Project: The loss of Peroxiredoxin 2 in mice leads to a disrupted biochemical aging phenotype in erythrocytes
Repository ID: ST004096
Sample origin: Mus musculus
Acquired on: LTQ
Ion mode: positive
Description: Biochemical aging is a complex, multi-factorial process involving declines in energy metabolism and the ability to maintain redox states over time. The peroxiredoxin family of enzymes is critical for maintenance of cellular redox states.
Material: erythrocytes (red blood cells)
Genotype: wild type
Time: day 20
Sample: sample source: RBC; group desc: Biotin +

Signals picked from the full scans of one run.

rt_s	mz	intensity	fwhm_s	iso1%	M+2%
166	323.3	1.2e4	20	-	-
166	284.1	1.2e4	7	-	-
166	311.2	6.9e3	11	-	-
166	321.2	6.9e3	6	-	-
167	411.6	2.1e4	5	-	-
167	274.1	1.4e4	4	-	-
167	328.2	1.3e4	1	-	-
167	267.2	8.7e3	10	-	-
167	408.9	6.7e3	3	-	-
167	272.1	2.7e4	4	-	-
167	273.0	1.4e4	5	-	-
167	128.2	1.1e4	12	-	-
167	309.1	6.6e3	12	-	-
167	254.1	6.4e3	12	-	-
168	192.1	1.7e4	24	-	-
168	296.1	1.1e4	5	-	-
168	122.2	1.0e4	12	-	-
168	305.1	6.3e3	8	-	-
168	188.1	3.5e4	11	-	-
168	426.0	1.0e4	9	-	-
168	221.0	9.4e3	12	-	-
168	290.1	7.8e3	3	-	-
168	257.1	3.4e4	2	-	-
168	252.0	3.4e4	2	-	-
168	270.1	2.0e4	2	-	-
168	253.1	1.2e4	6	-	-
169	121.1	3.1e4	11	-	-
169	319.2	1.2e4	2	-	-
169	500.0	1.1e4	3	-	-
169	340.2	2.5e4	2	29	15
169	318.2	2.1e4	3	-	-
169	560.2	2.1e4	2	-	-
169	339.2	1.6e4	2	-	-
170	547.1	9.7e3	2	36	-
170	294.1	6.3e3	6	-	-
171	458.9	1.0e4	3	-	-
171	393.2	9.2e3	2	-	-
171	250.1	7.6e3	10	-	-
171	371.2	7.2e3	2	-	-
171	410.0	8.8e3	10	-	-
172	329.3	1.8e4	5	-	-
172	407.3	1.1e4	3	-	-
172	414.1	6.3e3	3	-	-
172	230.1	1.1e4	11	-	-
172	293.2	6.3e3	7	-	-
172	394.4	3.7e4	6	-	-
172	416.1	1.2e4	2	-	-
172	226.1	1.0e4	11	-	-
172	355.2	7.5e3	9	-	-
173	336.3	7.6e3	7	-	-
174	526.6	8.8e3	3	-	-
174	408.7	7.4e3	4	-	-
175	410.9	2.4e4	8	-	-
175	312.2	8.9e3	4	-	-
175	409.2	7.9e3	3	-	-
176	364.9	4.9e4	1	18	-
176	347.2	2.8e4	2	-	-
176	162.1	2.0e4	25	-	-
176	348.1	1.8e4	3	25	-
176	289.0	7.7e3	3	-	-
176	384.3	6.4e3	8	-	-
176	415.2	1.8e4	2	35	-
176	387.0	8.0e3	4	-	-
176	385.3	7.9e3	12	-	-
176	381.9	7.8e3	2	-	-
176	256.1	1.7e4	14	-	-
177	354.1	2.0e4	4	-	-
177	374.9	1.4e4	3	-	-
177	374.2	9.5e3	3	-	-
177	430.9	9.1e3	3	-	-
177	380.6	7.8e3	2	-	-
177	607.8	7.7e3	3	-	-
177	558.9	7.4e3	2	49	-
177	639.7	4.4e4	2	46	-
177	268.0	3.4e4	2	-	-
177	425.9	2.8e4	2	-	-
177	377.0	2.8e4	2	36	-
177	637.4	2.4e4	2	-	-
177	411.8	2.2e4	22	-	-
177	127.2	2.1e4	32	-	-
177	427.8	2.0e4	3	17	-
177	303.9	1.8e4	3	-	-
177	387.5	1.5e4	2	-	-
177	352.1	1.3e4	2	-	-
177	587.7	1.3e4	3	-	-
177	379.4	1.3e4	3	-	-
177	444.1	1.3e4	2	-	-
177	425.3	1.2e4	3	-	-
177	429.8	1.1e4	2	-	-
177	292.1	1.1e4	6	-	-
177	573.8	1.0e4	2	43	-
177	413.4	1.0e4	3	-	-
177	307.1	1.0e4	10	-	-
177	493.6	8.8e3	2	-	-
177	501.0	7.9e3	2	-	-
177	557.8	7.7e3	1	-	-
177	351.2	7.4e3	4	-	-
177	358.0	7.4e3	4	-	-
177	361.1	6.8e3	4	-	-
177	610.1	6.8e3	5	-	-
